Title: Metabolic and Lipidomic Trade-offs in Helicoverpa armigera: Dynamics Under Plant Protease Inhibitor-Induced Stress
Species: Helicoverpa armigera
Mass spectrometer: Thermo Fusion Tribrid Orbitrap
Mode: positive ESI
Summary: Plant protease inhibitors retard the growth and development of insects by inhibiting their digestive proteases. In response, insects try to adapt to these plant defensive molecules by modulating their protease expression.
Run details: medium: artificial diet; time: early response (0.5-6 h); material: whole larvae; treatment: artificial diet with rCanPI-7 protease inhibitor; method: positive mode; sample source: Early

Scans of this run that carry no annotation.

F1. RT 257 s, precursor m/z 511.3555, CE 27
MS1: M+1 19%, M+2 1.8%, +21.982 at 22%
m/z (Th)   rel_int
89.0593    5
104.1064   39
105.1097   9
133.0851   7
184.0720   100
185.0756   23
493.3453   13
511.3551   20

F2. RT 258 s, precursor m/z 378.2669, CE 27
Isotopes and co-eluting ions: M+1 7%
m/z (Th)   rel_int
89.0593    3
110.9561   3
378.2670   100

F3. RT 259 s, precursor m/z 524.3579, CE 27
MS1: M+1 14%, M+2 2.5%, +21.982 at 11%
m/z (Th)   rel_int
104.1064   17
105.1096   5
167.9784   4
184.0721   100
185.0757   35
186.0764   23
339.2869   19
463.2162   11
506.3478   7
524.3578   11

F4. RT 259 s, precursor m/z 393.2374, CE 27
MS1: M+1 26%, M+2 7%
m/z (Th)   rel_int
101.0559   5
116.9616   6
134.1284   7
240.1716   6
253.2109   7
253.8642   6
263.1784   10
266.9033   6
319.1913   11
366.4273   6
376.2569   100

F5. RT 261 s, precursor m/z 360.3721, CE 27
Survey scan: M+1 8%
m/z (Th)   rel_int
106.0856   1
342.3617   2
360.3719   100

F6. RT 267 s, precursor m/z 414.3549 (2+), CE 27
m/z (Th)   rel_int
85.0279    25
148.8436   5
148.8530   3
173.5027   6
185.1522   10
220.9330   3
235.2410   2
256.2617   14
271.1523   2
278.8893   2
288.9203   2
355.2815   12
414.3552   100
444.3734   2

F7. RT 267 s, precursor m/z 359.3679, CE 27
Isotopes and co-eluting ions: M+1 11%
m/z (Th)   rel_int
88.0753    1
106.0857   1
341.3586   3
359.3690   100

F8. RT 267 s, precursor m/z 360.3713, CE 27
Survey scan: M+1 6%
m/z (Th)   rel_int
106.0856   1
342.3616   3
360.3718   100

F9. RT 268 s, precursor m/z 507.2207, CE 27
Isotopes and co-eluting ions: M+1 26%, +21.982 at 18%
m/z (Th)   rel_int
148.8334   6
148.8452   8
148.8552   5
166.9615   4
187.9739   4
198.9875   36
209.8873   4
298.1134   4
313.3042   4
377.2626   23
387.1793   100
408.2134   4
440.6768   4
461.2159   49

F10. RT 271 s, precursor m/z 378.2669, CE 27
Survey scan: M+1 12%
m/z (Th)   rel_int
281.1661   3
325.8881   2
332.2901   3
378.2669   100

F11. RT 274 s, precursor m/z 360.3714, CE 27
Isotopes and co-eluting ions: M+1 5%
m/z (Th)   rel_int
106.0858   1
342.3613   2
360.3717   100

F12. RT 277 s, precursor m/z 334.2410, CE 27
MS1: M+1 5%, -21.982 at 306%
m/z (Th)   rel_int
85.1005    11
95.9304    5
164.1897   6
280.6993   6
334.2410   100

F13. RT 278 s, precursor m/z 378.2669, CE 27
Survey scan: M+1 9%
m/z (Th)   rel_int
85.0527    3
89.0591    5
111.9540   3
116.0697   10
332.2903   4
371.9067   3
378.2668   100

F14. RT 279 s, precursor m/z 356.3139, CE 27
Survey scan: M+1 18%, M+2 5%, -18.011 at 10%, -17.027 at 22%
m/z (Th)   rel_int
81.0693    38
88.0751    56
90.9761    100
95.0850    50
97.1004    35
135.1156   37
148.8272   44
148.8380   91
148.8490   74
148.8584   35
220.9329   82
264.2382   43
338.3386   71
339.3438   47

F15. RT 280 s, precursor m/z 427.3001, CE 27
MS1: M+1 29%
m/z (Th)   rel_int
85.0279    4
86.0310    2
226.1416   1
266.2538   1
315.0858   1
368.2855   1
390.6782   1
408.3542   1
427.3000   100

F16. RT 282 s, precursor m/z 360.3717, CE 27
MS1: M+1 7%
m/z (Th)   rel_int
88.0749    1
342.3616   2
360.3717   100

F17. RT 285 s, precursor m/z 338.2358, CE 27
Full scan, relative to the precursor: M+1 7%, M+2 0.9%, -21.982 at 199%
m/z (Th)   rel_int
81.0694    1
83.0850    1
95.0848    2
97.1005    2
100.0750   1
101.0588   1
109.1004   1
111.0800   1
111.1163   1
123.1160   1
128.1064   1
135.1159   1
149.1318   1
338.2360   100

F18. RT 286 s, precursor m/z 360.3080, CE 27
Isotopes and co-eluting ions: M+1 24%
m/z (Th)   rel_int
106.0857   42
266.9945   24
342.3608   100

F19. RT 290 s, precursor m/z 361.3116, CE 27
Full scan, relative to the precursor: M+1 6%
m/z (Th)   rel_int
89.0194    67
232.9136   100
266.2848   77

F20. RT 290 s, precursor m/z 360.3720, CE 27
m/z (Th)   rel_int
106.0854   1
148.8181   1
148.8301   1
148.8401   2
148.8504   1
148.8615   1
177.0177   1
180.8632   1
342.3612   2
360.3718   100

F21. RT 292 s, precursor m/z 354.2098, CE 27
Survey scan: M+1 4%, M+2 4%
m/z (Th)   rel_int
80.9684    21
81.0695    23
103.0748   100
147.1636   20
209.1156   23
238.1139   34
336.3240   53
352.2986   19

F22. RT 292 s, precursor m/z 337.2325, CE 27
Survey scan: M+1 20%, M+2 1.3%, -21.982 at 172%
m/z (Th)   rel_int
337.1845   1
337.1942   1
337.2324   100
337.2704   1
337.2799   1

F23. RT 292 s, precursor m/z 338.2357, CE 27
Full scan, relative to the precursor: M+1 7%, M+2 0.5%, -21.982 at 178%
m/z (Th)   rel_int
78.0050    1
80.9471    1
81.0693    1
83.0848    1
97.1004    1
109.1003   1
111.1160   1
121.1001   1
149.0587   1
149.0685   1
149.1311   1
303.3032   1
321.3142   1
338.2358   100

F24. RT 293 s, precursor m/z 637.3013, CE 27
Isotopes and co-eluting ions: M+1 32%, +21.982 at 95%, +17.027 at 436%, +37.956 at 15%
m/z (Th)   rel_int
337.0213   8
393.0836   11
469.1145   8
525.1765   48
581.2387   100
637.3009   17

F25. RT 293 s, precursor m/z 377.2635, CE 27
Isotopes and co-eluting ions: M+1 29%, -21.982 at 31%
m/z (Th)   rel_int
89.0592    7
133.0849   5
153.0865   4
156.9903   4
377.2635   100

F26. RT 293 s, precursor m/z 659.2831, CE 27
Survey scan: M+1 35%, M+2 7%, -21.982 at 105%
m/z (Th)   rel_int
89.0593    1
133.0850   1
659.2828   100

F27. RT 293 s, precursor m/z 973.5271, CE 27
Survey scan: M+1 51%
m/z (Th)   rel_int
337.2324   100
659.2827   18

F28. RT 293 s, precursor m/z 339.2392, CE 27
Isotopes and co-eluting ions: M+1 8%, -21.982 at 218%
m/z (Th)   rel_int
82.9447    5
88.8610    5
95.0848    7
109.1009   6
294.7814   5
318.2659   5
339.2384   100

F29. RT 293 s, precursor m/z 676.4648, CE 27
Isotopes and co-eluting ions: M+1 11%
m/z (Th)   rel_int
184.0721   40
267.1208   78
268.1241   90
269.1260   41
323.1828   64
324.1862   91
325.1889   69
416.1755   62
417.1785   67
434.1859   41
435.1881   39
472.2370   43
473.2402   64
529.3035   100

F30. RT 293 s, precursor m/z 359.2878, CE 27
m/z (Th)   rel_int
88.0752    24
106.0856   38
341.3582   100

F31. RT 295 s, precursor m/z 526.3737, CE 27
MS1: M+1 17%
m/z (Th)   rel_int
89.0592    10
133.0851   13
177.1110   5
184.0720   100
185.0755   41
186.0762   28
327.1988   7
508.3631   3
526.3709   4

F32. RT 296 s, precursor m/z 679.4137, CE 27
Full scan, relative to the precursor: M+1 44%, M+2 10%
m/z (Th)   rel_int
679.2774   1
679.3036   1
679.4130   100
679.5496   1

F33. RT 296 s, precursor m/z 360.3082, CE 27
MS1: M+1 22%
m/z (Th)   rel_int
173.4958   100
173.5053   79
342.3618   77

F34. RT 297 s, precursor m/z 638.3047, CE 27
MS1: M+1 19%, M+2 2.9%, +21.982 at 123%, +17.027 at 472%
m/z (Th)   rel_int
337.0209   5
393.0837   5
394.0867   5
470.1180   5
525.1765   13
526.1799   42
581.2388   15
582.2421   100
638.3045   18

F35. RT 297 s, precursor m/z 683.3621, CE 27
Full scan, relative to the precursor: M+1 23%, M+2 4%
m/z (Th)   rel_int
109.0452   4
115.9282   5
184.0718   16
328.8314   7
488.2767   10
525.1782   11
526.1804   19
547.3539   9
581.2404   22
582.2421   100
638.3041   80

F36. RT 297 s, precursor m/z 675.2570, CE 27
m/z (Th)   rel_int
267.1206   100
268.1240   56
323.1827   100
324.1862   85
415.1720   44
416.1754   63
433.1820   24
434.1860   35
471.2343   29
472.2377   61
490.2483   15
527.2963   23
528.2999   73
675.2567   8

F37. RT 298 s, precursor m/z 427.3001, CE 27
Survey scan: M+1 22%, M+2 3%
m/z (Th)   rel_int
324.3237   3
427.2997   100

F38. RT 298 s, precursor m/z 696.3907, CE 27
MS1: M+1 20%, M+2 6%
m/z (Th)   rel_int
105.0024   2
133.0845   5
273.7162   3
288.9191   9
319.0316   3
407.8189   4
407.8506   3
574.4119   3
696.3904   100

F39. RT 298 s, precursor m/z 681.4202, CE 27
m/z (Th)   rel_int
141.9989   1
144.1715   1
184.0715   2
495.2594   1
496.2664   2
552.3288   3
568.0119   1
578.5632   1
608.3929   4
608.4454   1
664.4507   1
681.4196   100

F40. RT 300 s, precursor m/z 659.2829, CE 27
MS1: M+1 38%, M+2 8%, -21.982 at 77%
m/z (Th)   rel_int
133.0850   1
391.1618   1
659.2827   100

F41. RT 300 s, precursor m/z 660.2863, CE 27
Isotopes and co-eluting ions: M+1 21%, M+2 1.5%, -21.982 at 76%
m/z (Th)   rel_int
173.5009   3
660.2860   100

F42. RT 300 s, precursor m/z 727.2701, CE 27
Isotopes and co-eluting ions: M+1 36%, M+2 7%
m/z (Th)   rel_int
90.9761    4
659.2827   100

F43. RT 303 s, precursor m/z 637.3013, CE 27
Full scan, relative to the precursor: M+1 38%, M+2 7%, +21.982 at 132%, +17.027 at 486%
m/z (Th)   rel_int
337.0211   6
393.0833   10
469.1139   6
525.1764   48
581.2386   100
637.3010   16

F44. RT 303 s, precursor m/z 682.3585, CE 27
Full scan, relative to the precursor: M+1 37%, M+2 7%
m/z (Th)   rel_int
146.9808   7
166.8766   4
184.0721   34
195.8419   4
216.9217   4
393.0830   4
408.8186   4
450.3102   4
455.1176   4
487.2759   18
525.1760   15
546.3488   24
581.2383   100
637.3011   56

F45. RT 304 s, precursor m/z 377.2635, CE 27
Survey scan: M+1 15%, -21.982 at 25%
m/z (Th)   rel_int
89.0593    7
103.0019   5
147.0448   4
178.0013   5
243.8569   6
266.0306   5
294.7464   5
334.6891   5
377.2635   100

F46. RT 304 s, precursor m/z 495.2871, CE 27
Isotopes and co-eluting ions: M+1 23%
m/z (Th)   rel_int
427.2999   100

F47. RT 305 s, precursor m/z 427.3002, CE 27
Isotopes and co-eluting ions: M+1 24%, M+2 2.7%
m/z (Th)   rel_int
324.3239   1
427.3001   100

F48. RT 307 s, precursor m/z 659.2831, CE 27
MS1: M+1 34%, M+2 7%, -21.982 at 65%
m/z (Th)   rel_int
89.0592    1
133.0852   1
659.2830   100

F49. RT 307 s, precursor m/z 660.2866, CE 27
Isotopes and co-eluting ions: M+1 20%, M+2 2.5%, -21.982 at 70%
m/z (Th)   rel_int
89.0591    2
100.0712   1
110.0874   1
133.0855   1
211.0494   1
229.9303   1
348.9627   1
364.9897   1
405.7872   1
405.8995   1
405.9291   1
645.2743   1
660.2861   100

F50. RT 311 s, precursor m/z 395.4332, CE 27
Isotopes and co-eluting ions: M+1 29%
m/z (Th)   rel_int
93.9981    1
195.1213   1
212.2354   1
395.4330   100

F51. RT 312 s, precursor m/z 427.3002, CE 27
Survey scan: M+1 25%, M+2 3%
m/z (Th)   rel_int
324.3236   1
427.2997   100

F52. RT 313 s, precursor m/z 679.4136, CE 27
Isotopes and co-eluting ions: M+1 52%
m/z (Th)   rel_int
104.8900   1
158.0771   1
184.0719   2
387.1257   1
408.8958   1
422.3861   1
453.5134   1
465.2335   1
477.1011   1
526.2864   1
639.3682   1
664.3883   1
679.4133   100

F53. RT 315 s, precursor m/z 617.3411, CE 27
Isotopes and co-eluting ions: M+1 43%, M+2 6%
m/z (Th)   rel_int
89.0592    6
129.9490   5
144.0703   5
169.9176   5
353.0555   6
397.1500   6
407.2296   7
453.0529   5
454.8429   5
481.8065   6
617.3408   100

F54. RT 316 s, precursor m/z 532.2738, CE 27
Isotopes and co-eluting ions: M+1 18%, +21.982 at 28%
m/z (Th)   rel_int
119.0848   100
120.0881   34
133.0640   16
134.0672   5
375.1694   5

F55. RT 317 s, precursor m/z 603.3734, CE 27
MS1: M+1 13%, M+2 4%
m/z (Th)   rel_int
81.8885    3
82.0055    3
146.0930   4
203.0511   33
204.0547   10
205.0565   5
213.9038   3
262.9207   4
305.3431   4
341.7512   4
542.3497   9
543.3528   100
543.4000   4
603.3723   72

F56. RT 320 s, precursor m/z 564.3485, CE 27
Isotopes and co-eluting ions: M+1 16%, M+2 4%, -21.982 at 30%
m/z (Th)   rel_int
89.0590    1
434.2858   2
546.3373   2
564.3481   100

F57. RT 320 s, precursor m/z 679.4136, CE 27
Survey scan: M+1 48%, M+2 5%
m/z (Th)   rel_int
83.9946    1
177.0302   1
184.0718   6
215.9790   1
271.9702   1
288.9684   1
307.7568   2
377.8710   2
451.2154   2
526.2819   1
560.5505   2
679.4131   100

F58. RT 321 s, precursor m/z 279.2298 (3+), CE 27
m/z (Th)   rel_int
80.9474    33
81.0694    26
93.0692    7
95.0850    35
109.1005   17
121.1004   7
123.1158   11
137.1314   9
148.8428   7
149.0223   100
173.1313   10
173.4966   8
261.2198   8
279.2296   30

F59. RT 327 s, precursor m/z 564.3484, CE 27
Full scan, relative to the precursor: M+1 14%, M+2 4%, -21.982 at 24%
m/z (Th)   rel_int
89.0591    1
133.0847   1
433.2827   1
434.2854   1
546.3377   2
564.3483   100

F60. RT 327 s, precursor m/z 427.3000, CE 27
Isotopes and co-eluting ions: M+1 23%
m/z (Th)   rel_int
165.0897   4
205.1208   1
324.3234   2
427.2999   100

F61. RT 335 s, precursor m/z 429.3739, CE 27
m/z (Th)   rel_int
85.0280    38
86.0314    6
88.0752    3
200.1995   100
201.2030   89
218.2098   5
228.2312   4
255.2301   62
256.2334   95
370.3012   7
429.3748   69

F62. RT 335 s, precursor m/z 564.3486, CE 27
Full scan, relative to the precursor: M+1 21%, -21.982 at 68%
m/z (Th)   rel_int
89.0590    2
94.0441    2
133.0849   3
225.9785   2
289.2403   2
381.7639   2
445.1226   2
546.3333   2
564.3481   100

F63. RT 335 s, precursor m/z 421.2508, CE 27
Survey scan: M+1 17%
m/z (Th)   rel_int
80.9471    6
90.9762    51
158.9628   6
216.9213   4
301.2089   3
353.2635   100

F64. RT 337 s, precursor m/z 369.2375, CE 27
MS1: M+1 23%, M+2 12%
m/z (Th)   rel_int
148.8286   59
148.8372   63
148.8475   100
148.8567   64
164.9197   58
202.0721   37

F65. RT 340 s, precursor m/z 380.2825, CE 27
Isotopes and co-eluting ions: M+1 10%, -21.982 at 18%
m/z (Th)   rel_int
83.9197    5
89.0590    16
90.9760    6
100.0750   5
107.9664   6
112.0126   5
118.0851   7
195.1213   7
268.8405   5
276.7733   5
329.2773   5
380.2824   100

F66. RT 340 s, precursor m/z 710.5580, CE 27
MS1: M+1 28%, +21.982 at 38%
m/z (Th)   rel_int
137.8587   4
184.0718   6
209.9216   4
353.2636   94
354.2670   100
379.2788   86
380.2823   88
390.1809   3
694.0103   4

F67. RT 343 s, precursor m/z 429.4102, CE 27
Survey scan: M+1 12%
m/z (Th)   rel_int
85.0279    18
86.0312    3
88.0754    1
200.1994   29
201.2029   23
219.2131   1
255.2301   13
256.2334   27
257.2653   1
268.2699   1
338.3391   2
359.0267   1
370.3001   3
429.4100   100

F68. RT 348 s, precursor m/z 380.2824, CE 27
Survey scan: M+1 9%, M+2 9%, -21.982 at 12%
m/z (Th)   rel_int
89.0591    28
109.1005   13
118.0854   15
123.1159   10
133.0848   13
148.8164   11
148.8272   12
148.8374   15
148.8483   28
148.8594   11
148.8690   12
195.1215   16
363.3242   12
380.2823   100

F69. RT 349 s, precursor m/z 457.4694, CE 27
m/z (Th)   rel_int
95.0848    5
107.0846   3
200.1994   18
228.2305   100
256.2616   95
284.2927   17
339.2875   3
457.4693   26

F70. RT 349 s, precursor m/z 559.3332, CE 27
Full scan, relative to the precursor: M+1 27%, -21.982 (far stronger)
m/z (Th)   rel_int
104.9917   6
459.3204   4
477.3304   30
481.3017   14
499.3122   100
559.3317   4

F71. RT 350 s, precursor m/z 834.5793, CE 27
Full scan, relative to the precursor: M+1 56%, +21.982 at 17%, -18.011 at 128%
m/z (Th)   rel_int
86.0958    5
133.0849   5
184.0720   100
185.0755   4
651.4552   37
775.4443   8

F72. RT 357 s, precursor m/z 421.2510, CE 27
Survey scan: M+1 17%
m/z (Th)   rel_int
90.9761    50
158.9627   3
216.9206   3
301.2092   3
353.2635   100

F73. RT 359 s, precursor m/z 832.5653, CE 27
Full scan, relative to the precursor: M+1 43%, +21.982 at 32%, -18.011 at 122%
m/z (Th)   rel_int
86.0960    4
184.0720   100
649.4375   4

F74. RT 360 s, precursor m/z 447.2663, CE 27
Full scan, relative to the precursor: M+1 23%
m/z (Th)   rel_int
90.9762    26
91.0569    6
167.0543   3
343.0125   3
359.0256   3
361.0233   13
379.2793   100

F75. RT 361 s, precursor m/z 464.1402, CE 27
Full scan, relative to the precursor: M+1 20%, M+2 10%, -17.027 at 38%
m/z (Th)   rel_int
91.0569    11
149.0439   9
151.0402   3
167.0542   9
341.0150   4
342.0157   3
343.0129   18
359.0259   16
360.0266   16
361.0234   100
431.0837   26

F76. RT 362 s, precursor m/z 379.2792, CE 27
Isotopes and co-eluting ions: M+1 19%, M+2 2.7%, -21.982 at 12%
m/z (Th)   rel_int
81.0692    3
89.0589    5
95.0848    5
109.1004   5
121.1003   6
137.1315   3
149.1313   6
163.1474   4
173.1310   4
175.1469   3
243.2082   4
255.2087   4
319.1924   3
379.2793   100

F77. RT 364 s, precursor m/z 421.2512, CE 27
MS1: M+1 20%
m/z (Th)   rel_int
80.9472    6
90.9762    47
158.9630   5
216.9208   4
301.2094   3
353.2638   100

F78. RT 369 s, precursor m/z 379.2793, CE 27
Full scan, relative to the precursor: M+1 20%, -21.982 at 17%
m/z (Th)   rel_int
76.0872    6
95.0849    6
110.9364   6
123.1158   5
195.9724   5
250.0842   5
316.8317   5
372.1606   5
379.2791   100

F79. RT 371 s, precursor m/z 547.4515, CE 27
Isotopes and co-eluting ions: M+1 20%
m/z (Th)   rel_int
81.0692    51
95.0849    70
104.1064   50
105.0692   45
107.0849   56
109.1006   56
116.0521   45
119.0847   49
121.1005   55
123.1162   46
159.1159   44
407.0832   44
462.3414   45
488.2801   100

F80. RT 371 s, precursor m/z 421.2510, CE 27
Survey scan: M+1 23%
m/z (Th)   rel_int
80.9475    11
90.9762    57
158.9627   11
216.9210   6
301.2095   4
353.2637   100

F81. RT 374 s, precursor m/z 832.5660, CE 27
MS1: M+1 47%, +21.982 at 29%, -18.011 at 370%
m/z (Th)   rel_int
86.0958    3
184.0721   100
185.0755   3
649.4385   7

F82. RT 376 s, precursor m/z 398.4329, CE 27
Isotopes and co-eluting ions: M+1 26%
m/z (Th)   rel_int
230.2464   1
398.4328   100

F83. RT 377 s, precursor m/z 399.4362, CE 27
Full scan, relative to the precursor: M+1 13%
m/z (Th)   rel_int
173.5027   1
399.4361   100

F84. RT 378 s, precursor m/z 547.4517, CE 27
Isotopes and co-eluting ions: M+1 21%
m/z (Th)   rel_int
81.0693    62
107.0846   76
135.1157   77
147.1157   72
159.1170   62
408.7899   100
408.8247   73
441.7266   65

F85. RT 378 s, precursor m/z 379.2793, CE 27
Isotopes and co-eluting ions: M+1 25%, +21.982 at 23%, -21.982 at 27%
m/z (Th)   rel_int
87.0432    8
89.0592    13
104.9914   8
107.9662   13
110.0664   8
119.0331   8
121.1002   12
140.9538   7
167.8600   9
238.2432   8
379.2791   100

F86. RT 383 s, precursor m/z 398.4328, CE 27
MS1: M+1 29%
m/z (Th)   rel_int
230.2462   1
398.4328   100

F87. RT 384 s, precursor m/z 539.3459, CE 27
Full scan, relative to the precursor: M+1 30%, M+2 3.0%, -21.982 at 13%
m/z (Th)   rel_int
104.1060   1
131.8998   1
156.1123   1
184.0717   2
409.2833   1
454.5427   1
479.3388   1
521.3320   2
539.3453   100

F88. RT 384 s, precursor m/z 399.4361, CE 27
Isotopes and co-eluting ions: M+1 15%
m/z (Th)   rel_int
173.5020   1
296.2930   1
399.4363   100

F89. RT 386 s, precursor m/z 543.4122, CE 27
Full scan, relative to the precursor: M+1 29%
m/z (Th)   rel_int
76.9496    83
87.9084    90
106.0655   100
278.3043   79
484.2487   100
493.6953   78
528.8043   92

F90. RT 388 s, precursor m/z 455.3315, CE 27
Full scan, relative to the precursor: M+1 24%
m/z (Th)   rel_int
81.0694    1
85.0278    1
89.0590    1
93.0691    1
109.1003   1
119.0847   1
121.1007   1
123.1160   1
133.0846   1
147.1155   1
161.1316   1
199.1464   1
325.2093   1
455.3312   100

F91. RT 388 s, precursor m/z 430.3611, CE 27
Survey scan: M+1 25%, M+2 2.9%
m/z (Th)   rel_int
90.9762    56
120.0801   40
127.8876   7
158.9630   100
166.0853   46
180.2329   7
199.8969   7
226.9498   52
311.2930   8
322.3158   10
339.3428   27
354.0424   7
370.3289   65
375.8633   7
